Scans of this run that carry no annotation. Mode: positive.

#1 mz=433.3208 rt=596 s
# m/z,Height
271.1983,100
253.1865,57
289.2085,25
161.1289,20
147.1108,18
272.2005,15
159.1132,11
173.1276,11
254.1941,10
290.2088,9
121.0955,9
145.0974,9
433.3155,8
273.2151,7
137.0539,7
283.2398,7
177.0839,6
171.1082,6
107.0839,6
197.1315,6
125.0952,6
157.0955,5

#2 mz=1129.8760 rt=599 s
# m/z,Height
359.2887,100
360.2907,19
341.2764,11
323.2662,4
342.2798,3
195.1332,3
149.1290,3
361.2930,3
163.1449,3
249.1784,3
169.1181,3
245.2205,2
223.1634,2
209.1494,2
177.1595,2
263.1945,2

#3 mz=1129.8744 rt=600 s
# m/z,Height
359.2888,100
360.2900,23
341.2761,13
323.2657,5
342.2791,4
149.1286,4
245.2203,4
361.2921,4
209.1485,3
195.1329,3
249.1787,3
223.1635,3
169.1181,3
263.1938,3
163.1437,3
177.1594,3
135.1138,2
191.1744,2
237.1793,2

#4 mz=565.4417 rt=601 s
# m/z,Height
359.2864,100
149.1286,40
360.2896,29
135.1137,27
195.1310,25
323.2656,24
249.1789,24
163.1446,23
341.2772,22
109.0986,17
277.2093,15
177.1599,15
181.1171,11
263.1933,10
121.0993,10
209.1465,10
205.1548,10
95.0833,10
223.1645,9
342.2746,8
150.1312,8
123.1135,8

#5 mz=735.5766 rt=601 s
# m/z,Height
359.2854,100
360.2897,28
323.2633,20
341.2768,19
149.1285,16
195.1319,15
263.1926,13
177.1591,11
163.1439,11
217.1879,10
245.2223,9
189.1592,9
181.1183,8
121.0988,8
187.1439,8
249.1782,8
135.1138,8
209.1469,8
205.1523,7
342.2797,6
223.1676,5
180.0956,5

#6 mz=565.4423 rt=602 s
# m/z,Height
359.2854,100
135.1131,48
149.1286,41
360.2885,41
195.1331,37
323.2672,33
121.0982,31
163.1428,28
341.2749,24
263.1930,19
177.1594,15
249.1800,15
277.2060,14
209.1454,13
235.1626,13
161.1278,13
181.1168,12
151.1096,11
109.0987,11
107.0841,11
191.1719,10
189.1551,10

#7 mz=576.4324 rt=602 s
# m/z,Height
301.1328,100
359.2827,37
302.1361,15
399.2735,15
360.2872,13
195.1316,12
149.0199,11
135.1125,10
149.1296,10
323.2636,10
147.1105,8
163.1420,7
167.1087,7
341.2736,7
223.1668,7
249.1799,7
209.1481,6
201.1753,6
109.0991,6
177.1581,6
177.1211,5
207.1387,5

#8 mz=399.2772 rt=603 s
# m/z,Height
135.1135,100
149.1277,86
121.0991,66
323.2683,60
359.2835,56
161.1287,47
107.0829,47
163.1442,42
147.1131,40
109.0976,39
213.1588,39
133.0990,34
159.1126,32
324.2711,31
189.1603,31
195.1325,30
181.1192,29
177.1235,27
177.1594,26
203.1759,26
263.1962,26
249.1772,25

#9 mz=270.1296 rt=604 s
# m/z,Height
210.1101,100
240.1197,88
203.1015,77
196.0932,54
219.1142,53
217.1168,45
195.0866,33
188.0810,31
211.1158,28
202.0934,27
204.1062,13
189.0869,13
231.1140,13
216.0899,12
197.0987,10
229.1197,9
218.1223,9
208.0941,8
222.1086,8
209.0966,8
181.0732,8
214.0884,8

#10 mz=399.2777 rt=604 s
# m/z,Height
135.1125,100
149.1285,85
121.0983,69
323.2659,52
163.1433,47
359.2864,46
107.0834,42
119.0824,35
95.0846,34
189.1600,34
217.1877,33
109.0987,33
159.1127,32
215.1718,32
175.1434,31
195.1302,31
324.2676,30
161.1290,30
133.0988,29
187.1415,29
203.1759,28
147.1120,28

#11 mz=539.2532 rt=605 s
# m/z,Height
539.2526,100
480.2392,7
481.2463,2
421.2209,2
451.1937,1
466.2215,1
479.2355,1
411.3410,1
482.2480,1
510.2136,1
467.2360,1
521.2382,1
407.2127,1
147.1075,1
465.2148,1
524.2293,1
512.2069,1
420.2115,1
175.1387,1
357.2710,1
535.0344,1

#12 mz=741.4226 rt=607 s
# m/z,Height
741.4218,100
329.1975,6
307.2186,6
353.1388,5
738.4614,5
308.2164,4
433.2312,4
455.2875,4
319.2139,4
465.2720,3
458.3045,3
457.3216,3
351.2268,3
389.2493,3
739.4791,3
739.3592,3
456.3144,3
301.1299,3
490.2906,3
443.2916,3
557.2231,3
709.6016,3

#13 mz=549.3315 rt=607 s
# m/z,Height
257.1579,100
258.1613,28
180.0966,20
229.1632,7
297.1586,4
281.1651,3
181.0975,3
300.1795,3
126.0833,3
258.2008,3
289.1811,2
298.1664,2
168.0975,2
199.1199,2
321.2419,2
422.2291,2
109.0966,2

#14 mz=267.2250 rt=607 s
# m/z,Height
210.1109,100
240.1196,81
196.0946,42
195.0878,33
217.1187,33
207.0829,30
202.0973,29
188.0769,27
219.1160,26
203.1002,25
194.0820,22
190.0969,20
208.0990,19
161.0627,19
231.1164,16
211.1050,15
170.0777,13
204.1109,12
169.0708,11
192.0925,11
229.1181,11
172.1031,11

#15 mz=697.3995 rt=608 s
# m/z,Height
697.3961,100
341.1911,7
361.2624,4
695.4336,4
359.1997,3
285.2499,3
147.1171,3
422.3016,3
161.1241,3
378.2781,3
233.2216,3
247.2296,2
323.2501,2
247.2029,2
163.1077,2
498.2414,2
135.1051,2
362.2840,2
316.1689,2
413.2538,2
296.1692,2
376.2270,2

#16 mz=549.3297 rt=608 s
# m/z,Height
257.1584,100
258.1620,19
180.0977,13
229.1645,4
473.3354,4
300.1747,4
524.2075,3
181.0968,3
267.0876,2
199.0835,2
261.1402,2
297.1655,2
168.0951,2
351.1624,2
255.1412,2
178.0789,2
283.1835,2

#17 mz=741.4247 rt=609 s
# m/z,Height
741.4222,100
319.2141,9
168.0957,6
299.1237,6
461.3227,5
329.1951,4
739.4627,4
739.4056,4
475.1204,4
399.1675,4
369.2138,4
419.1960,4
168.1986,4
210.1258,4
201.1532,4
376.7785,4
150.8545,4
307.2151,4
303.2321,4
420.1018,4
395.2100,4
528.8597,4

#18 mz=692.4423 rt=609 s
# m/z,Height
103.0366,100
247.1996,93
291.2266,62
692.4380,49
235.1127,43
207.1169,40
147.0765,40
165.0882,40
175.0952,34
131.0681,30
133.0814,29
248.2058,23
277.2232,23
219.1169,22
315.1695,22
379.1681,21
301.1268,20
193.1186,19
335.2444,19
617.4209,19
361.2705,18
289.2238,18

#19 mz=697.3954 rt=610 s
# m/z,Height
697.3969,100
639.3906,7
189.1555,5
299.1181,4
293.1731,3
319.2148,3
151.1487,3
147.1060,3
135.1121,2
389.2357,2
173.1295,2
361.2195,2
320.2234,2
452.2650,2
103.0822,2
361.2663,2
249.1835,2
695.2911,2
419.2259,2
391.2491,2
254.1310,2
357.2151,2

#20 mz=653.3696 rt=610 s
# m/z,Height
653.3726,100
319.2139,10
595.3676,4
341.2055,3
345.2309,2
651.4041,2
307.2210,2
343.2171,2
333.2587,2
351.0947,2
227.1128,2
433.2505,2
567.2545,2
596.3647,2
375.2390,2
507.2569,2
373.2067,2
291.1888,2
451.2599,2
549.2289,2
147.1180,1
356.1411,1

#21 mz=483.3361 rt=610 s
# m/z,Height
187.1434,100
247.1635,67
173.1286,64
191.1752,26
483.3306,21
233.1474,20
145.0968,19
135.1151,18
163.1445,16
215.1726,16
175.1400,15
185.1263,15
203.1709,15
149.0933,14
121.0978,14
174.1318,13
159.1120,13
275.1999,12
188.1488,11
161.1289,11
107.0833,11
207.1313,10

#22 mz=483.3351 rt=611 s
# m/z,Height
187.1430,100
173.1284,41
233.1457,39
191.1721,27
163.1441,26
247.1609,26
188.1458,25
149.1281,22
275.1923,22
215.1726,20
121.0989,19
135.1098,18
203.1760,17
189.1596,17
133.0958,15
161.1309,15
147.1146,13
234.1531,13
248.1624,13
187.1781,13
483.3307,12
159.1129,10

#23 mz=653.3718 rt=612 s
# m/z,Height
653.3691,100
351.2433,22
595.3656,7
327.2206,6
352.2474,5
345.2353,4
319.2133,4
433.2489,4
343.2336,3
343.2118,3
651.3813,3
111.0380,3
325.1984,3
596.3795,3
651.3387,3
328.2284,3
343.2191,3
323.2476,3
262.1756,2
277.2526,2
157.1266,2
561.3929,2

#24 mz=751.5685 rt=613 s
# m/z,Height
357.2704,100
339.2599,29
358.2737,28
375.2804,21
340.2646,10
161.1290,9
359.2831,7
135.1125,7
321.2507,7
147.1131,5
376.2851,5
195.1330,4
229.1516,4
175.1436,4
207.1322,4
149.1285,4
215.1727,3
181.1176,2
235.1624,2
121.0981,2
275.1904,2
219.1675,2

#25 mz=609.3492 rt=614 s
# m/z,Height
609.3484,100
551.3408,6
552.2625,6
607.4174,4
165.0836,4
161.1235,4
413.2081,3
449.2860,3
416.2201,3
357.2667,3
606.3995,3
447.2112,3
526.6862,3
433.2133,3
197.1420,2
180.1008,2
552.3480,2
313.2100,2
161.1008,2
279.1775,2
495.5519,2
540.3773,2

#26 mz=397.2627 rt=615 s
# m/z,Height
397.2621,100
135.1151,27
107.0820,23
163.1456,23
119.0799,23
215.1739,21
159.1136,21
213.1630,21
163.1119,20
323.2648,20
149.1286,20
205.1557,20
91.0512,19
359.2822,19
193.1518,18
157.0983,18
163.0755,18
127.8664,17
327.3104,17
199.1453,16
161.1284,15
108.0797,15

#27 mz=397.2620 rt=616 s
# m/z,Height
397.2600,100
107.0809,24
163.1393,23
359.2839,20
109.0984,19
339.2243,18
149.1242,17
247.1667,17
135.1116,17
272.1174,17
145.0922,16
323.2654,16
159.1103,14
56.9150,14
195.1291,13
177.1579,13
161.1225,12
175.0727,12
133.1004,12
285.1635,12
103.0619,12
136.1214,11

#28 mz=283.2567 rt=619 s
# m/z,Height
149.1278,100
135.1129,83
107.0831,72
121.0979,67
95.0839,51
109.0986,43
163.1438,41
97.0634,31
177.1587,31
139.1073,29
93.0679,28
111.0783,27
97.0986,23
247.2366,21
191.1744,20
125.0923,20
91.0527,18
167.1377,18
153.1236,18
136.1177,17
123.1130,16
111.1149,15

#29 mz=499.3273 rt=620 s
# m/z,Height
499.3276,100
481.3158,29
335.2454,25
482.3223,10
336.2488,6
480.3090,4
187.0645,4
317.2330,3
497.3507,3
165.0859,2
291.2149,2
171.1111,2
483.3218,2
160.0707,1
121.0954,1
159.1101,1
323.2431,1
189.1634,1
318.2392,1
497.7823,1
130.0762,1
173.9203,1

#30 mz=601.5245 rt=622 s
# m/z,Height
265.2471,100
283.2579,90
247.2362,74
149.1286,20
266.2492,19
284.2595,18
153.1232,18
135.1134,18
163.1436,16
167.1386,16
139.1081,16
181.1539,14
177.1589,14
195.1690,12
248.2388,12
199.1639,11
191.1742,10
185.1486,10
209.1841,10
171.1331,10
213.1790,10
157.1181,9

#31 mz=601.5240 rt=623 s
# m/z,Height
283.2570,100
265.2466,96
247.2357,59
135.1134,18
149.1285,18
284.2587,17
153.1232,16
163.1436,15
266.2485,15
139.1081,14
167.1383,13
181.1537,13
177.1590,12
195.1691,12
248.2388,11
121.0982,10
191.1738,10
171.1332,9
209.1841,9
185.1484,9
125.0930,9
199.1638,9

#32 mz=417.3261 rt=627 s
# m/z,Height
137.0564,100
165.0857,15
177.0853,11
189.0857,10
207.0955,10
217.1112,7
138.0591,6
191.1018,6
321.2329,5
163.0725,4
203.1013,4
417.3286,4
163.1470,3
111.0778,3
139.0655,3
117.0664,3
165.1236,3
107.0449,3
205.1136,3
161.0537,3
149.1294,3
189.1227,3

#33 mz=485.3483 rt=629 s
# m/z,Height
485.3474,100
321.2666,21
483.3286,9
173.1297,7
322.2698,6
161.1264,5
166.0810,5
339.2135,5
277.2230,4
119.0814,4
357.2169,4
223.1720,4
162.0153,4
383.2117,4
482.3600,4
333.2432,3
252.1134,3
221.1938,3
152.0800,3
225.1155,3
272.0054,3
197.1055,3

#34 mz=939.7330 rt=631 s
# m/z,Height
639.4741,100
357.2228,34
640.4733,29
339.2127,18
375.2332,16
637.4589,9
641.4756,9
358.2251,6
340.2130,5
373.2196,4
376.2359,3
638.4617,3
359.2226,3
343.2155,2

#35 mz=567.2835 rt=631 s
# m/z,Height
567.2834,100
508.2692,4
509.2752,2
479.2317,1
538.2404,1
552.2599,1
494.2586,1
495.2623,1
507.2667,1
539.2443,1
493.2480,1
480.2316,1
449.2634,1

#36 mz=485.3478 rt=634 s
# m/z,Height
485.3476,100
321.2681,18
322.2676,4
187.0675,2
185.1068,2
165.0858,2
483.3292,2
339.2078,2
123.0793,2
254.1341,2
258.9891,1
213.1581,1
221.1567,1
241.1597,1
467.3463,1
163.1454,1
417.3025,1
177.1102,1
369.0661,1
58.9482,1
395.2472,1
483.2428,1

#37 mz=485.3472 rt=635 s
# m/z,Height
485.3452,100
321.2673,13
322.2635,6
395.2403,4
165.0854,4
187.0678,3
483.3534,3
321.2000,2
483.3167,2
315.6734,2
482.3549,2
339.2138,2
110.0786,2
354.3422,2
243.1392,2
149.1257,2
260.1130,2
482.2847,2
159.0844,2
186.0727,2
404.2019,2
357.2129,2

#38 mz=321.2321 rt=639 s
# m/z,Height
321.2324,100
173.1274,13
105.0676,12
201.1512,12
135.1124,12
287.2291,12
107.0832,10
165.0889,10
109.0986,10
185.1294,10
113.0597,10
153.1247,9
204.1434,8
259.1521,8
95.0822,7
147.1122,7
305.2437,7
91.0522,7
121.0948,7
130.9980,6
135.0858,6
270.2243,6

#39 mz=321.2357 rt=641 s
# m/z,Height
321.2322,100
201.1605,7
161.1294,6
287.2293,6
108.0835,5
214.0853,4
95.0513,4
133.1026,4
220.2129,4
202.1828,4
206.1820,4
123.0065,4
111.0798,4
246.0489,4
89.9834,4
156.0046,4
177.1557,3
186.1329,3
269.2203,3
199.1391,3
137.0559,3
200.0630,3

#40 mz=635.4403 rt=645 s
# m/z,Height
355.2071,100
337.2018,88
321.2307,77
373.2162,37
299.2514,26
635.4418,25
338.2053,21
322.2370,16
356.2057,14
109.0980,13
281.2358,12
123.1108,12
141.1220,12
374.2150,12
339.2006,11
253.2533,10
335.2555,10
323.2834,10
245.2237,9
193.1524,8
125.0919,8
207.1709,8

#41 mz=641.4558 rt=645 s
# m/z,Height
343.2116,100
299.2504,38
344.2179,27
281.2410,15
321.2339,13
349.2631,13
263.2295,12
323.2861,12
141.1228,12
345.2035,10
350.2673,9
253.2473,7
300.2541,7
245.2181,7
345.2262,6
133.0962,6
123.1137,5
341.1998,5
323.6533,5
342.1671,5
305.2789,5
109.1001,5

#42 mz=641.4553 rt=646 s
# m/z,Height
343.2123,100
299.2489,26
344.2148,23
349.2627,10
133.0970,10
321.2317,10
281.2382,10
345.2213,8
263.2285,8
141.1248,7
341.6595,7
300.2521,7
350.2683,7
323.2861,7
253.2449,6
121.0950,6
283.1395,6
639.2454,5
135.1129,4
361.2169,4
123.1142,4
109.0984,4

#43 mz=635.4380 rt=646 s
# m/z,Height
355.2032,100
337.2002,77
321.2314,76
635.4415,41
373.2177,33
299.2500,23
356.2082,23
635.4352,17
374.2167,13
357.2136,13
335.2495,11
339.2031,10
633.4854,8
335.2157,8
121.0967,7
338.2107,7
305.2771,7
339.3389,7
281.2381,7
339.2666,7
322.2329,7
371.1860,7

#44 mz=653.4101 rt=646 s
# m/z,Height
371.1794,100
373.1766,64
215.0517,34
355.1682,29
353.1660,26
372.1812,21
370.1798,21
375.1705,20
653.4098,19
271.0760,18
289.0860,17
352.1655,17
374.1823,16
299.1048,15
321.2309,14
356.1716,12
393.1837,12
391.1859,11
651.4180,10
350.1404,10
376.1811,10
357.1644,10

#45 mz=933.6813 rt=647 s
# m/z,Height
635.4382,100
636.4421,38
355.2056,23
373.2148,13
337.1966,12
637.4421,10
356.2101,5
374.2166,3
338.1982,3
343.2122,3
638.4512,2

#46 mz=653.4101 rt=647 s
# m/z,Height
371.1783,100
373.1801,73
353.1671,42
271.0791,41
215.0514,38
355.1664,35
653.4155,29
299.1055,23
372.1790,21
374.1808,19
273.0736,18
651.4129,17
370.1802,16
284.0869,14
375.1752,14
354.1642,14
391.1926,14
201.0344,13
369.1656,13
352.1618,13
357.1653,12
289.0865,12

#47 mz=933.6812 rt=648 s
# m/z,Height
635.4404,100
636.4440,49
355.2050,24
637.4470,14
373.2169,13
337.1951,9
356.2116,6
374.2200,4
638.4501,3

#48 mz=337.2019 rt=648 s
# m/z,Height
337.2010,100
187.1108,22
121.0970,18
66.0414,18
213.0717,17
182.9120,17
221.2112,17
109.0988,16
179.1678,16
169.0497,15
217.1102,15
135.0836,15
175.1414,15
249.1362,15
263.2144,15
335.1745,15
234.1106,14
309.3417,14
169.0165,14
172.9724,14
161.1257,13
281.1283,13

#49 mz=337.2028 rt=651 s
# m/z,Height
337.1991,100
321.2661,42
263.2282,40
147.1179,36
121.0977,33
107.0813,32
309.1916,30
109.0988,28
175.1479,26
232.2094,26
231.0901,25
175.0308,25
180.1083,25
244.0050,25
299.1729,25
98.9696,24
92.0448,23
119.0765,23
141.1228,23
92.0581,23
169.0863,22
95.0824,22

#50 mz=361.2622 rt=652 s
# m/z,Height
361.2624,100
321.2288,33
135.1145,27
160.1154,20
195.1265,19
355.1997,18
141.1206,18
245.0958,17
356.2167,16
149.1222,15
163.1433,15
177.1080,15
119.0794,15
123.1388,15
253.2413,15
97.1029,15
198.1306,14
267.1941,13
281.2481,13
189.1216,13
149.1051,13
285.2189,12

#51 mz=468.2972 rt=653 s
# m/z,Height
468.2946,100
321.2261,68
151.0718,60
177.0868,45
356.2109,39
321.2650,33
337.1926,26
465.2737,25
466.2399,25
431.3516,24
188.0585,24
242.9455,22
169.0318,20
152.0659,20
152.0329,19
328.0580,18
168.0770,18
214.1232,18
357.2178,18
95.0819,17
131.0812,17
149.1332,17

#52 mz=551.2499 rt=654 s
# m/z,Height
551.2518,100
523.2552,37
524.2595,21
495.2624,16
451.2357,9
536.2234,6
508.2379,5
450.2238,4
452.2481,4
496.2661,4
463.2123,3
449.2202,3
477.2200,3
436.2217,3
408.2130,3
435.2080,3
478.2270,3
522.2416,3
423.2425,3
525.2658,3
494.2163,2
537.2346,2

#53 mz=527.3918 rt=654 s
# m/z,Height
198.1224,100
358.2563,54
189.1172,31
358.7536,20
191.1112,19
359.2485,17
227.1092,16
98.9723,16
359.7579,15
111.1216,14
249.1671,14
492.3712,14
243.2041,13
343.2093,13
133.0777,12
207.1283,12
327.1042,12
232.0721,12
525.2714,12
177.1214,12
168.1052,11
189.1675,11

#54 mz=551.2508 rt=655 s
# m/z,Height
551.2524,100
523.2557,39
524.2578,17
495.2599,13
451.2367,6
536.2286,6
449.2212,5
525.2614,5
496.2684,5
423.2421,4
463.1978,4
450.2274,4
508.2300,4
452.2412,3
537.2266,3
436.2173,3
549.3563,2
494.2119,2
522.2487,2
424.2482,2
478.2296,2
535.2185,2

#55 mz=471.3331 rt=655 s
# m/z,Height
471.3317,100
321.2656,13
247.1687,10
469.2920,10
468.3000,9
199.1082,8
173.0519,7
151.1399,7
448.4337,7
145.0971,7
261.1333,7
181.0402,7
109.0632,7
229.1177,7
231.1558,7
315.0909,7
380.2191,7
398.2256,7
125.0919,7
197.0743,7
215.1311,7
148.1248,6

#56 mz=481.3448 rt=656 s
# m/z,Height
481.3424,100
165.0882,77
166.0910,25
149.0910,25
377.2212,25
397.3007,22
479.3419,19
319.2536,18
287.1927,17
211.1434,16
167.0965,15
320.2598,15
464.3416,14
130.0691,14
141.0812,13
329.2397,13
354.1549,12
153.0844,12
343.2190,12
428.3087,12
151.0712,12
148.1199,12

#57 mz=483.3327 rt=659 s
# m/z,Height
483.3300,100
481.3519,84
319.2498,31
161.1234,27
329.2332,22
481.2590,20
117.0680,18
131.0866,18
121.0937,16
320.2537,16
398.3011,16
345.2302,16
463.2338,15
173.1473,14
373.2077,13
93.0723,13
248.1703,12
397.2555,12
233.1863,12
283.1779,12
150.1345,12
127.0782,11

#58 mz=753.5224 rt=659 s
# m/z,Height
592.4179,100
593.4212,50
610.4300,34
165.0846,17
425.3351,14
611.4293,10
328.1435,9
717.5000,9
594.4336,8
361.2507,8
733.4809,7
180.1037,7
278.2125,7
168.0905,6
151.0697,6
177.0826,6
750.2665,6
413.2499,6
718.5038,5
732.4379,5
303.2222,5
166.0795,5

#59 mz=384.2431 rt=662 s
# m/z,Height
135.0399,100
384.2396,20
283.1654,16
136.0408,16
131.0427,15
145.0611,13
213.0908,12
137.0472,12
175.0665,12
327.2267,12
104.0515,11
157.0564,11
161.0541,10
161.1267,10
301.1489,10
103.0556,10
139.9925,8
311.1603,8
201.0608,8
246.1796,8
207.1018,8
219.1375,8

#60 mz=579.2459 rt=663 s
# m/z,Height
535.2572,100
536.2598,49
537.2706,29
538.2655,6
517.2545,4
579.2477,4
507.2590,3
489.2565,3
518.2570,3
535.3664,3
506.2221,3
447.1980,3

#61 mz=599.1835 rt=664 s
# m/z,Height
571.1940,100
599.1832,71
573.1869,54
570.1503,41
575.2021,30
574.1796,27
321.2285,27
263.2215,26
470.1328,25
575.1697,25
247.2327,21
501.1679,21
499.1754,20
557.2459,20
140.0661,20
301.1331,19
472.2410,19
500.1819,19
322.2409,18
496.1065,17
299.2490,17
163.9079,17

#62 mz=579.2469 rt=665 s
# m/z,Height
535.2583,100
537.2724,77
536.2606,42
538.2756,22
447.2094,4
517.2454,3
506.2199,3
507.2561,3
489.2557,3
462.2306,2
463.2365,2
518.2424,2
539.2798,2
508.2383,2

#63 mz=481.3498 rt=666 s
# m/z,Height
481.3513,100
201.0141,67
479.3267,27
377.2836,16
465.3294,15
202.0050,14
419.2257,14
407.3176,13
202.0152,13
180.0979,13
323.2152,12
175.1465,12
343.2155,12
356.2273,12
479.2818,12
114.9723,12
151.0496,11
224.1241,11
243.1799,11
261.1338,11
263.2226,11
390.1087,11

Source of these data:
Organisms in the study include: Homo sapiens, Rattus norvegicus
Mass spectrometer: maXis
Preparation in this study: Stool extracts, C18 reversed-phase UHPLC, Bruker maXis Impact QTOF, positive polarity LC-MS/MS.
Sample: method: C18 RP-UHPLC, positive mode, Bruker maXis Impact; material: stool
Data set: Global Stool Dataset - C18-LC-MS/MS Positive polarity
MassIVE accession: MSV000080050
